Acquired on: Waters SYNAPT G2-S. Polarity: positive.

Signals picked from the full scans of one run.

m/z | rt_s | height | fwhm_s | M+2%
1057.682 | 364 | 2.1e4 | 10 | -
1171.997 | 364 | 2.1e4 | 9 | -
1045.669 | 364 | 2.0e4 | 7 | -
1104.240 | 364 | 1.9e4 | 9 | -
1101.834 | 365 | 5.9e4 | 12 | -
1171.373 | 365 | 2.7e4 | 14 | -
1102.182 | 365 | 2.5e4 | 16 | -
1057.404 | 365 | 2.3e4 | 7 | -
1042.449 | 365 | 2.2e4 | 13 | -
1001.960 | 365 | 2.1e4 | 8 | -
985.904 | 366 | 7.4e4 | 15 | -
1039.952 | 366 | 7.3e4 | 16 | -
851.373 | 366 | 5.5e4 | 11 | -
851.329 | 366 | 5.4e4 | 8 | -
936.709 | 366 | 5.2e4 | 14 | -
851.235 | 366 | 4.4e4 | 12 | -
892.105 | 366 | 4.0e4 | 12 | -
851.191 | 366 | 4.0e4 | 11 | -
891.446 | 366 | 3.1e4 | 6 | -
892.152 | 366 | 3.1e4 | 10 | -
1101.959 | 366 | 2.7e4 | 5 | -
1002.076 | 366 | 2.5e4 | 11 | -
1189.706 | 366 | 2.4e4 | 12 | -
1039.906 | 367 | 5.9e4 | 4 | -
1170.583 | 367 | 5.0e4 | 7 | -
851.425 | 367 | 4.4e4 | 5 | -
1102.590 | 367 | 4.2e4 | 18 | -
891.301 | 367 | 3.7e4 | 6 | -
1170.646 | 367 | 3.3e4 | 8 | -
986.072 | 367 | 3.3e4 | 10 | -
1045.020 | 367 | 3.1e4 | 6 | -
1044.794 | 367 | 3.0e4 | 6 | -
1044.843 | 367 | 3.0e4 | 12 | -
1119.668 | 367 | 2.7e4 | 12 | -
936.768 | 367 | 2.6e4 | 5 | -
890.871 | 367 | 2.5e4 | 4 | -
1118.966 | 367 | 2.3e4 | 4 | -
1002.128 | 367 | 2.2e4 | 11 | -
1002.018 | 367 | 2.0e4 | 16 | -
1106.368 | 367 | 2.0e4 | 4 | -
1001.342 | 367 | 1.8e4 | 11 | -
1001.286 | 367 | 1.8e4 | 5 | -
1001.391 | 367 | 1.7e4 | 7 | -
1178.204 | 367 | 1.7e4 | 5 | -
1129.629 | 368 | 7.2e4 | 3 | -
1109.252 | 368 | 4.5e4 | 5 | -
1178.390 | 368 | 3.6e4 | 6 | -
942.768 | 368 | 2.7e4 | 5 | -
1175.381 | 368 | 2.4e4 | 17 | -
1109.488 | 368 | 2.4e4 | 6 | -
1047.348 | 368 | 2.3e4 | 6 | -
992.333 | 368 | 2.3e4 | 5 | -
1045.131 | 368 | 2.2e4 | 5 | -
1057.584 | 368 | 2.0e4 | 5 | -
1175.453 | 368 | 2.0e4 | 4 | -
1001.237 | 368 | 1.8e4 | 9 | -
1001.918 | 368 | 1.7e4 | 9 | -
1046.625 | 368 | 1.6e4 | 6 | -
942.965 | 369 | 5.1e4 | 5 | -
992.595 | 369 | 5.0e4 | 6 | -
992.700 | 369 | 4.8e4 | 8 | -
992.490 | 369 | 4.7e4 | 7 | -
1047.572 | 369 | 4.6e4 | 6 | -
943.067 | 369 | 4.4e4 | 6 | -
1047.518 | 369 | 4.4e4 | 6 | -
993.334 | 369 | 4.3e4 | 5 | -
992.381 | 369 | 4.2e4 | 6 | -
992.647 | 369 | 4.2e4 | 8 | -
943.016 | 369 | 4.1e4 | 7 | -
1047.738 | 369 | 4.1e4 | 6 | -
1047.628 | 369 | 4.1e4 | 5 | -
1109.311 | 369 | 4.1e4 | 7 | -
1109.134 | 369 | 4.0e4 | 5 | -
992.437 | 369 | 3.9e4 | 5 | -
992.541 | 369 | 3.9e4 | 5 | -
993.281 | 369 | 3.8e4 | 5 | -
993.172 | 369 | 3.5e4 | 4 | -
943.118 | 369 | 3.4e4 | 5 | -
993.230 | 369 | 3.4e4 | 7 | -
1109.192 | 369 | 3.4e4 | 6 | -
992.755 | 369 | 3.4e4 | 5 | -
1178.519 | 369 | 3.4e4 | 5 | -
942.865 | 369 | 3.3e4 | 5 | -
942.815 | 369 | 3.3e4 | 8 | -
1109.371 | 369 | 3.3e4 | 5 | -
1048.408 | 369 | 3.2e4 | 5 | -
992.802 | 369 | 3.0e4 | 4 | -
943.164 | 369 | 3.0e4 | 5 | -
1178.457 | 369 | 2.9e4 | 4 | -
1109.431 | 369 | 2.9e4 | 4 | -
1047.849 | 369 | 2.9e4 | 4 | -
898.109 | 369 | 2.8e4 | 5 | -
1109.017 | 369 | 2.8e4 | 6 | -
898.730 | 369 | 2.7e4 | 7 | -
1189.648 | 369 | 2.6e4 | 9 | -
1179.584 | 369 | 2.3e4 | 4 | -
898.206 | 369 | 2.2e4 | 5 | -
1179.273 | 369 | 2.1e4 | 4 | -
1178.331 | 369 | 2.0e4 | 8 | -
1109.606 | 369 | 1.8e4 | 4 | -
993.018 | 369 | 1.8e4 | 4 | -
1109.838 | 369 | 1.7e4 | 4 | -
898.685 | 369 | 1.7e4 | 4 | -
943.768 | 370 | 3.6e4 | 5 | -
1047.963 | 370 | 2.5e4 | 12 | -
898.160 | 370 | 2.5e4 | 4 | -
943.918 | 370 | 2.4e4 | 5 | -
1051.016 | 370 | 2.1e4 | 5 | -
1111.076 | 370 | 1.8e4 | 4 | -
250.176 | 373 | 4.9e4 | 6 | -
1050.520 | 374 | 7.1e4 | 5 | -
995.283 | 374 | 6.7e4 | 6 | -
1050.685 | 374 | 5.9e4 | 5 | -
1047.795 | 374 | 5.9e4 | 8 | -
945.414 | 374 | 3.4e4 | 5 | -
995.435 | 374 | 3.4e4 | 8 | -
1112.429 | 374 | 2.9e4 | 6 | -
1107.186 | 374 | 2.6e4 | 18 | -
995.500 | 375 | 7.5e4 | 5 | -
1112.205 | 375 | 3.3e4 | 5 | -
1050.461 | 375 | 3.0e4 | 7 | -
1130.267 | 375 | 1.9e4 | 6 | -
145.034 | 376 | 2.4e4 | 59 | -
953.525 | 378 | 2.2e4 | 12 | -
910.496 | 378 | 1.5e4 | 5 | -
837.423 | 379 | 1.5e4 | 9 | -
439.228 | 379 | 1.4e4 | 6 | -
645.343 | 379 | 1.0e4 | 53 | -
1073.477 | 380 | 1.7e4 | 5 | -
881.449 | 380 | 1.4e4 | 7 | -
287.084 | 381 | 2.6e4 | 3 | -
158.927 | 381 | 1.1e4 | 48 | -
601.317 | 381 | 8.4e3 | 34 | -
240.925 | 381 | 7.5e3 | 35 | -
969.501 | 381 | 6.7e3 | 8 | -
496.243 | 381 | 5.4e3 | 27 | -
143.039 | 382 | 2.0e4 | 58 | -
238.883 | 382 | 4.2e3 | 28 | -
214.916 | 383 | 4.2e4 | 40 | -
120.023 | 383 | 3.3e4 | 47 | -
113.963 | 383 | 2.3e4 | 47 | -
268.920 | 383 | 1.4e4 | 39 | -
365.155 | 383 | 1.1e4 | 7 | -
208.953 | 383 | 1.0e4 | 35 | -
250.910 | 383 | 1.0e4 | 35 | -
302.889 | 383 | 5.5e3 | 30 | -
252.905 | 383 | 5.4e3 | 30 | -
134.953 | 383 | 5.4e3 | 30 | -
320.898 | 383 | 5.1e3 | 26 | -
263.080 | 384 | 5.4e4 | 5 | -
384.113 | 384 | 5.2e4 | 4 | -
190.943 | 384 | 3.0e4 | 44 | -
131.973 | 384 | 5.6e3 | 30 | -
174.984 | 384 | 5.5e3 | 29 | -
230.889 | 384 | 5.2e3 | 27 | -
379.233 | 384 | 5.2e3 | 6 | -
194.935 | 384 | 3.9e3 | 27 | -
102.012 | 385 | 2.3e4 | 67 | -
810.423 | 385 | 1.3e4 | 5 | -
242.921 | 385 | 1.1e4 | 36 | -
444.231 | 385 | 9.2e3 | 11 | -
816.492 | 385 | 8.6e3 | 8 | -
253.110 | 385 | 7.3e3 | 6 | -
409.218 | 385 | 7.0e3 | 8 | -
186.921 | 385 | 6.9e3 | 34 | -
541.260 | 385 | 5.5e3 | 29 | -
248.897 | 385 | 4.7e3 | 28 | -
365.106 | 385 | 4.5e3 | 11 | -
789.443 | 385 | 3.5e3 | 11 | -
84.959 | 387 | 5.8e4 | 62 | -
125.985 | 387 | 3.8e4 | 71 | -
181.985 | 387 | 1.1e4 | 52 | -
188.917 | 387 | 9.1e3 | 34 | -
184.968 | 387 | 6.7e3 | 30 | -
139.987 | 387 | 5.7e3 | 30 | -
695.452 | 387 | 5.0e3 | 6 | -
244.917 | 387 | 4.2e3 | 24 | -
495.198 | 387 | 3.5e3 | 9 | -
371.209 | 388 | 7.0e4 | 3 | -
563.374 | 388 | 3.7e4 | 6 | -
231.906 | 388 | 1.5e4 | 51 | -
207.984 | 388 | 1.0e4 | 51 | -
128.950 | 388 | 4.3e3 | 26 | -
1041.576 | 388 | 4.2e3 | 10 | -
646.346 | 388 | 3.8e3 | 23 | -
131.929 | 388 | 3.5e3 | 25 | -
179.989 | 389 | 2.0e4 | 52 | -
97.006 | 389 | 9.1e3 | 4 | -
97.991 | 389 | 7.7e3 | 29 | -
497.235 | 389 | 5.9e3 | 29 | -
466.243 | 389 | 5.1e3 | 29 | -
288.288 | 390 | 2.6e4 | 7 | -
997.550 | 390 | 8.6e3 | 10 | -
479.224 | 390 | 8.4e3 | 16 | -
156.973 | 390 | 8.1e3 | 33 | -
164.944 | 390 | 5.9e3 | 30 | -
637.375 | 390 | 5.3e3 | 7 | -
224.910 | 390 | 4.4e3 | 23 | -
370.077 | 390 | 4.2e3 | 5 | -
249.917 | 390 | 4.1e3 | 27 | -
195.000 | 390 | 3.7e3 | 26 | -
349.182 | 391 | 1.7e4 | 38 | -
270.916 | 391 | 1.3e4 | 47 | -
353.197 | 391 | 7.7e3 | 9 | -
372.092 | 391 | 4.1e3 | 14 | -
214.251 | 392 | 4.5e4 | 3 | -
192.939 | 392 | 1.9e4 | 43 | -
362.108 | 392 | 1.4e4 | 9 | -
403.135 | 392 | 8.6e3 | 14 | -
725.426 | 392 | 7.7e3 | 6 | -
681.401 | 392 | 7.2e3 | 4 | -
380.119 | 392 | 7.1e3 | 13 | -
158.002 | 392 | 4.4e3 | 27 | -
398.130 | 392 | 3.8e3 | 6 | -
393.207 | 393 | 1.5e4 | 38 | -
319.056 | 393 | 1.4e4 | 4 | -
102.969 | 393 | 1.3e4 | 22 | -
104.008 | 393 | 9.5e3 | 61 | -
866.477 | 393 | 8.2e3 | 28 | -
166.958 | 393 | 6.0e3 | 30 | -
509.249 | 393 | 5.8e3 | 18 | -
769.452 | 393 | 5.3e3 | 4 | -
272.257 | 394 | 3.1e4 | 3 | -
198.000 | 394 | 7.8e3 | 31 | -
323.181 | 394 | 5.7e3 | 12 | -
199.995 | 394 | 5.4e3 | 29 | -
218.938 | 394 | 4.5e3 | 29 | -
926.517 | 394 | 3.5e3 | 8 | -
437.232 | 395 | 2.4e4 | 20 | -
288.288 | 395 | 2.1e4 | 4 | -
379.123 | 395 | 4.3e3 | 13 | -
404.155 | 395 | 3.5e3 | 12 | -
413.192 | 396 | 1.0e4 | 6 | -
232.927 | 396 | 8.2e3 | 30 | -
354.982 | 396 | 7.1e3 | 31 | -
422.165 | 396 | 5.3e3 | 17 | -
222.915 | 396 | 3.6e3 | 23 | -
394.152 | 397 | 6.9e3 | 11 | -
236.026 | 397 | 4.3e3 | 27 | -
381.139 | 397 | 3.9e3 | 17 | -
423.233 | 398 | 1.4e4 | 9 | -
429.177 | 398 | 6.7e3 | 20 | -
513.264 | 398 | 5.8e3 | 30 | -
914.471 | 398 | 3.6e3 | 13 | -
415.162 | 398 | 3.6e3 | 12 | -
684.414 | 398 | 3.6e3 | 23 | -
101.949 | 399 | 3.9e4 | 60 | -
439.205 | 399 | 1.1e4 | 8 | -
457.217 | 399 | 1.0e4 | 7 | -
119.959 | 399 | 9.0e3 | 52 | -
229.139 | 399 | 8.6e3 | 30 | -
339.147 | 399 | 6.3e3 | 10 | -
498.139 | 399 | 5.8e3 | 22 | -
355.123 | 399 | 5.1e3 | 27 | -
475.323 | 399 | 5.0e3 | 28 | -
717.366 | 399 | 4.1e3 | 19 | -
211.063 | 399 | 4.1e3 | 29 | -
753.493 | 399 | 3.7e3 | 4 | -
116.971 | 399 | 3.5e3 | 16 | -
305.155 | 400 | 1.7e4 | 37 | -
261.129 | 400 | 1.7e4 | 34 | -
172.933 | 400 | 4.7e3 | 29 | -
860.523 | 400 | 4.1e3 | 11 | -
589.308 | 400 | 3.9e3 | 8 | -
621.416 | 401 | 4.3e4 | 5 | -
435.212 | 401 | 1.3e4 | 6 | -
501.245 | 401 | 1.0e4 | 9 | -
481.259 | 401 | 1.0e4 | 53 | -
637.389 | 401 | 7.3e3 | 5 | -
403.188 | 401 | 5.7e3 | 23 | -
365.158 | 401 | 5.2e3 | 7 | -
556.276 | 401 | 4.5e3 | 29 | -
293.171 | 401 | 4.3e3 | 15 | -
174.127 | 401 | 3.6e3 | 28 | -
545.271 | 402 | 9.6e3 | 8 | -
217.103 | 402 | 7.0e3 | 30 | -
420.149 | 402 | 5.0e3 | 9 | -
1029.570 | 402 | 4.8e3 | 24 | -
198.938 | 402 | 3.5e3 | 24 | -
209.188 | 403 | 1.7e4 | 4 | -
589.298 | 403 | 1.5e4 | 7 | -
328.141 | 403 | 1.5e4 | 4 | -
267.125 | 403 | 8.9e3 | 6 | -
633.336 | 403 | 8.8e3 | 17 | -
677.361 | 403 | 7.9e3 | 17 | -
453.207 | 403 | 7.9e3 | 30 | -
605.271 | 403 | 5.9e3 | 6 | -
184.002 | 403 | 4.8e3 | 28 | -
321.129 | 403 | 4.6e3 | 25 | -
561.243 | 403 | 4.0e3 | 7 | -
435.183 | 403 | 4.0e3 | 7 | -
509.254 | 403 | 3.9e3 | 13 | -
410.191 | 403 | 3.5e3 | 6 | -
160.986 | 404 | 1.7e4 | 53 | -
443.190 | 404 | 5.3e3 | 17 | -
514.151 | 404 | 4.6e3 | 19 | -
430.201 | 404 | 4.5e3 | 22 | -
634.328 | 404 | 4.2e3 | 6 | -
390.139 | 404 | 4.2e3 | 19 | -
469.239 | 404 | 3.7e3 | 27 | -
721.389 | 405 | 1.2e4 | 16 | -
897.494 | 405 | 1.1e4 | 16 | -
693.325 | 405 | 8.5e3 | 6 | -
958.500 | 405 | 8.3e3 | 6 | -
649.297 | 405 | 7.8e3 | 7 | -
123.963 | 405 | 6.5e3 | 30 | -
507.258 | 405 | 4.4e3 | 9 | -
463.169 | 405 | 4.3e3 | 22 | -
373.134 | 405 | 3.5e3 | 19 | -
425.129 | 405 | 3.5e3 | 11 | -
142.975 | 407 | 3.9e4 | 63 | -
765.414 | 407 | 1.2e4 | 18 | -
130.007 | 407 | 8.3e3 | 31 | -
737.358 | 407 | 8.0e3 | 10 | -
1045.549 | 407 | 6.8e3 | 13 | -
380.138 | 407 | 6.3e3 | 9 | -
781.389 | 407 | 6.0e3 | 16 | -
420.167 | 407 | 5.8e3 | 22 | -
456.202 | 407 | 5.7e3 | 22 | -
439.186 | 407 | 4.6e3 | 7 | -
474.154 | 407 | 4.3e3 | 18 | -
377.176 | 407 | 4.2e3 | 26 | -
408.126 | 407 | 4.2e3 | 15 | -
462.215 | 407 | 3.8e3 | 18 | -
431.167 | 407 | 3.7e3 | 18 | -
499.095 | 407 | 3.6e3 | 9 | -
309.144 | 408 | 2.5e4 | 5 | -
301.130 | 408 | 2.4e4 | 6 | -
318.121 | 408 | 1.7e4 | 7 | -
809.441 | 408 | 1.1e4 | 17 | -
913.467 | 408 | 8.5e3 | 12 | -
145.016 | 408 | 8.1e3 | 12 | -
869.442 | 408 | 7.9e3 | 15 | -
941.521 | 408 | 7.7e3 | 20 | -
409.180 | 408 | 7.5e3 | 29 | -
449.153 | 408 | 6.6e3 | 26 | -
553.282 | 408 | 6.5e3 | 15 | -
854.471 | 408 | 6.4e3 | 16 | -
433.127 | 408 | 6.0e3 | 9 | -
567.301 | 408 | 5.7e3 | 9 | -
466.208 | 408 | 5.7e3 | 18 | -
526.285 | 408 | 4.8e3 | 26 | -
416.183 | 408 | 4.8e3 | 15 | -
467.070 | 408 | 4.5e3 | 26 | -
1001.518 | 408 | 4.1e3 | 12 | -
597.310 | 408 | 3.8e3 | 12 | -
417.150 | 409 | 4.8e4 | 8 | -
394.135 | 409 | 3.7e4 | 5 | -
369.141 | 409 | 3.1e4 | 4 | -
412.145 | 409 | 1.8e4 | 6 | -
408.141 | 409 | 1.5e4 | 7 | -
435.161 | 409 | 1.3e4 | 8 | -
335.097 | 409 | 1.1e4 | 4 | -
387.150 | 409 | 6.2e3 | 22 | -
402.169 | 409 | 4.9e3 | 15 | -
130.957 | 409 | 4.6e3 | 27 | -
419.208 | 409 | 4.1e3 | 27 | -
405.159 | 409 | 3.9e3 | 15 | -
625.072 | 410 | 7.5e4 | 3 | -
413.169 | 410 | 3.1e4 | 4 | -
283.034 | 410 | 2.1e4 | 5 | -
337.233 | 410 | 1.2e4 | 5 | -
401.166 | 410 | 9.3e3 | 7 | -
457.196 | 411 | 5.4e4 | 4 | -
116.052 | 411 | 4.2e4 | 5 | -
331.001 | 411 | 4.1e4 | 4 | -
251.980 | 411 | 2.2e4 | 5 | -
210.952 | 411 | 1.6e4 | 13 | -
88.021 | 411 | 1.4e4 | 7 | -
253.978 | 411 | 1.1e4 | 4 | -
524.319 | 412 | 6.3e4 | 4 | -
463.265 | 412 | 4.6e4 | 4 | -
225.126 | 412 | 3.2e4 | 6 | -
480.293 | 412 | 2.0e4 | 3 | -
269.152 | 413 | 3.4e4 | 6 | -
233.068 | 413 | 1.9e4 | 6 | -
277.095 | 413 | 1.5e4 | 4 | -
313.178 | 413 | 1.0e4 | 4 | -
189.042 | 413 | 9.0e3 | 4 | -
426.178 | 413 | 6.4e3 | 15 | -
408.210 | 414 | 6.9e4 | 7 | -
105.069 | 414 | 5.6e4 | 7 | -
711.413 | 414 | 5.6e4 | 4 | -
438.206 | 414 | 5.2e4 | 6 | -
755.440 | 414 | 4.9e4 | 4 | -
121.064 | 414 | 4.3e4 | 5 | -
667.388 | 414 | 4.1e4 | 4 | -
733.395 | 414 | 4.1e4 | 7 | -
133.085 | 414 | 3.3e4 | 6 | -
416.192 | 414 | 3.1e4 | 6 | -
784.339 | 414 | 2.6e4 | 4 | -
689.368 | 414 | 2.5e4 | 8 | -
89.059 | 414 | 2.4e4 | 6 | -
843.492 | 414 | 2.3e4 | 5 | -
147.080 | 414 | 2.3e4 | 4 | -
177.111 | 414 | 2.3e4 | 6 | -
463.256 | 414 | 2.2e4 | 5 | -
623.361 | 414 | 2.1e4 | 4 | -
263.106 | 414 | 2.0e4 | 3 | -
507.784 | 414 | 1.9e4 | 6 | -
